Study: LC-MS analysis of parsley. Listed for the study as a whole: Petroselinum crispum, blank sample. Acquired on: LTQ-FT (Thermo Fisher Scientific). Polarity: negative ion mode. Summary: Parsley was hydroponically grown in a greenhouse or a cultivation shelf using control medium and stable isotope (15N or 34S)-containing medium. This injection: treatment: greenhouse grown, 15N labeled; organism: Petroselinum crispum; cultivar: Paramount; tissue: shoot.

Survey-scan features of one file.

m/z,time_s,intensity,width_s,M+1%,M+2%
581.609,2740,4.1e4,9,-,-
526.220,2740,3.9e4,11,-,-
882.196,2740,3.9e4,16,-,-
650.031,2740,3.8e4,9,-,-
941.253,2740,3.2e4,16,-,-
176.252,2740,3.1e4,11,-,-
613.919,2740,3.1e4,11,-,-
480.463,2740,2.7e4,16,-,-
690.656,2740,2.5e4,9,-,-
552.530,2740,2.4e4,11,-,-
736.697,2740,2.3e4,24,-,-
759.207,2740,2.3e4,13,-,-
823.221,2740,1.9e4,17,40,-
1227.823,2740,1.8e4,22,-,-
939.196,2740,1.8e4,9,-,-
829.279,2742,9.8e4,18,40,-
526.232,2742,5.5e4,22,-,-
933.362,2742,5.1e4,13,52,-
1079.360,2742,3.3e4,9,38,-
1137.402,2742,3.2e4,13,69,-
347.104,2742,2.9e4,13,-,-
1229.291,2742,2.7e4,7,-,-
409.292,2742,2.6e4,22,-,-
469.151,2742,2.2e4,16,-,-
347.118,2742,2.1e4,16,-,-
469.115,2742,2.1e4,16,-,-
413.102,2742,1.9e4,26,-,-
381.066,2742,1.9e4,22,-,-
407.135,2742,1.7e4,18,-,-
1445.387,2744,9.4e4,9,74,-
581.623,2744,5.7e4,13,-,-
650.044,2744,5.6e4,20,-,-
613.935,2744,4.5e4,18,-,-
875.320,2744,4.2e4,24,48,-
690.676,2744,4.2e4,15,-,-
1387.348,2744,4.1e4,9,72,-
817.261,2744,4.0e4,11,-,-
1381.299,2744,3.9e4,24,-,-
552.545,2744,3.8e4,37,-,-
736.714,2744,3.6e4,20,-,-
480.475,2744,3.6e4,18,-,-
850.056,2744,2.6e4,29,-,-
667.256,2744,2.6e4,13,37,-
442.034,2744,2.4e4,27,-,-
411.086,2744,2.1e4,20,-,-
789.337,2744,2.1e4,24,-,-
920.885,2744,2.1e4,37,-,-
502.313,2744,2.0e4,20,-,-
1259.298,2744,1.8e4,13,-,-
356.482,2744,1.7e4,13,-,-
915.352,2746,4.7e4,13,37,-
469.124,2746,4.7e4,20,-,-
973.393,2746,4.0e4,11,54,-
581.629,2746,4.0e4,20,-,-
1287.341,2746,3.4e4,7,-,-
1105.066,2746,2.9e4,28,-,-
1075.331,2746,2.2e4,11,-,-
1017.289,2746,2.0e4,13,53,-
1004.608,2746,1.9e4,9,-,-
798.214,2748,7.9e4,9,86,-
769.192,2748,7.5e4,28,88,-
549.256,2748,5.4e4,15,31,-
1472.720,2748,3.2e4,11,-,-
503.251,2748,2.2e4,13,-,-
1453.710,2751,3.4e4,8,-,-
1453.374,2751,3.4e4,21,-,-
982.330,2751,3.1e4,45,-,-
1472.387,2751,2.6e4,11,56,-
1473.058,2751,2.5e4,11,-,-
1454.045,2751,1.9e4,16,-,-
1130.297,2753,6.4e4,28,26,-
845.441,2753,2.4e4,11,53,-
1105.023,2753,2.2e4,20,-,-
552.523,2753,1.9e4,6,-,-
599.118,2755,3.8e4,32,-,-
1169.336,2755,3.3e4,18,67,-
605.188,2755,3.1e4,18,31,-
613.924,2755,2.9e4,36,-,-
431.156,2757,5.5e4,17,-,-
609.132,2757,2.7e4,18,-,-
1315.340,2757,2.5e4,21,185,-
1409.789,2757,2.3e4,28,-,-
736.727,2757,2.3e4,30,-,-
1412.373,2757,1.8e4,28,-,-
669.241,2759,9.2e4,23,38,-
627.133,2759,4.4e4,28,36,-
626.136,2759,3.8e4,30,-,-
931.252,2759,1.7e4,26,66,-
601.115,2759,1.7e4,26,-,-
981.327,2762,5.4e4,47,-,-
1343.372,2762,4.8e4,17,141,-
899.284,2762,4.4e4,21,57,-
1061.298,2762,3.4e4,19,103,-
581.584,2762,2.3e4,15,-,-
1459.726,2762,2.2e4,14,-,-
563.125,2765,5.6e4,23,-,-
841.408,2765,4.2e4,15,42,-
613.897,2765,3.8e4,13,-,-
895.382,2765,3.5e4,13,-,-
690.631,2765,3.2e4,8,-,-
911.253,2765,3.0e4,13,48,-
1453.040,2765,3.0e4,24,-,-
552.509,2765,2.9e4,10,-,-
381.044,2765,1.7e4,10,-,-
334.858,2765,1.7e4,10,-,-
463.219,2767,8.4e4,15,23,-
875.320,2767,4.0e4,10,-,-
269.046,2767,3.3e4,34,22,-
1233.388,2767,2.8e4,21,45,-
1027.368,2767,2.8e4,12,-,-
868.218,2767,2.1e4,26,105,-
897.362,2767,2.1e4,10,-,-
631.152,2767,1.8e4,19,-,-
1073.374,2770,4.8e4,12,52,-
526.204,2770,4.2e4,13,-,-
613.907,2770,3.6e4,27,-,-
1361.399,2770,2.5e4,9,-,-
511.241,2770,2.4e4,17,-,-
567.339,2770,2.4e4,17,-,-
697.163,2770,2.4e4,32,-,-
1217.357,2770,2.2e4,12,64,-
1077.329,2770,1.8e4,13,126,-
415.198,2770,1.7e4,14,-,-
859.232,2772,4.1e4,16,54,-
526.212,2772,3.0e4,21,-,-
1171.353,2772,2.4e4,18,55,-
480.455,2772,2.2e4,47,-,-
653.209,2772,2.1e4,14,-,-
713.261,2772,1.8e4,15,-,-
465.235,2772,1.8e4,17,-,-
695.350,2774,6.6e4,17,40,-
1059.281,2774,4.4e4,11,100,-
979.311,2774,4.1e4,22,46,-
679.153,2774,2.7e4,16,34,-
1051.331,2776,7.2e4,15,61,18
609.219,2776,5.3e4,15,40,-
831.294,2776,4.6e4,13,60,-
1173.369,2776,4.3e4,13,72,-
341.125,2776,3.0e4,15,-,-
1341.358,2776,2.8e4,9,130,-
891.351,2776,2.4e4,13,-,-
723.141,2776,2.3e4,15,-,-
827.204,2776,2.1e4,13,-,-
893.331,2776,2.0e4,13,-,-
901.206,2776,1.7e4,13,-,-
487.183,2778,9.9e4,17,31,-
781.184,2778,7.1e4,19,36,11
871.194,2778,5.3e4,13,41,-
565.230,2778,4.7e4,15,30,-
1037.351,2778,4.4e4,20,48,-
859.289,2778,4.2e4,19,39,-
839.226,2778,3.8e4,19,47,-
607.204,2778,2.4e4,17,28,-
597.183,2778,2.2e4,13,-,-
373.187,2778,2.1e4,18,-,-
851.226,2778,1.9e4,13,-,-
917.332,2778,1.8e4,11,-,-
677.343,2781,6.0e4,15,28,-
769.387,2781,5.5e4,34,36,-
429.141,2781,4.3e4,17,-,-
769.256,2781,4.2e4,13,34,-
611.199,2781,4.0e4,13,30,-
915.316,2781,3.8e4,13,48,-
801.226,2781,3.8e4,13,45,-
991.236,2781,3.7e4,15,53,16
843.294,2781,3.4e4,15,39,-
179.072,2781,2.1e4,24,-,-
841.206,2781,2.0e4,10,53,-
1229.359,2781,1.9e4,8,55,-
847.233,2781,1.8e4,13,70,-
983.343,2781,1.7e4,13,50,-
489.198,2783,7.7e4,19,25,-
427.125,2783,7.4e4,17,-,-
845.310,2783,6.1e4,13,40,-
893.404,2783,2.7e4,15,44,-
1142.297,2783,2.4e4,10,97,-
615.193,2783,1.9e4,22,35,-
565.193,2783,1.9e4,17,30,-
871.325,2785,7.1e4,10,35,-
443.193,2785,4.9e4,17,31,-
881.237,2785,4.4e4,13,40,-
581.600,2785,3.1e4,8,-,-
179.071,2785,2.8e4,20,-,-
767.226,2785,2.7e4,15,-,-
373.187,2785,2.3e4,11,-,-
847.327,2785,2.0e4,15,-,-
552.521,2785,1.8e4,10,-,-
465.271,2787,4.5e4,17,26,-
860.221,2787,4.3e4,13,77,-
526.226,2787,2.8e4,29,-,-
613.928,2787,2.2e4,27,-,-
552.537,2787,1.9e4,27,-,-
885.379,2787,1.7e4,10,-,-
1203.306,2789,8.5e4,17,52,22
1011.336,2789,5.5e4,17,43,-
767.371,2789,4.0e4,23,38,-
875.226,2789,3.1e4,15,42,-
1157.802,2789,3.0e4,17,33,-
697.266,2789,3.0e4,24,41,-
581.616,2789,2.9e4,33,-,-
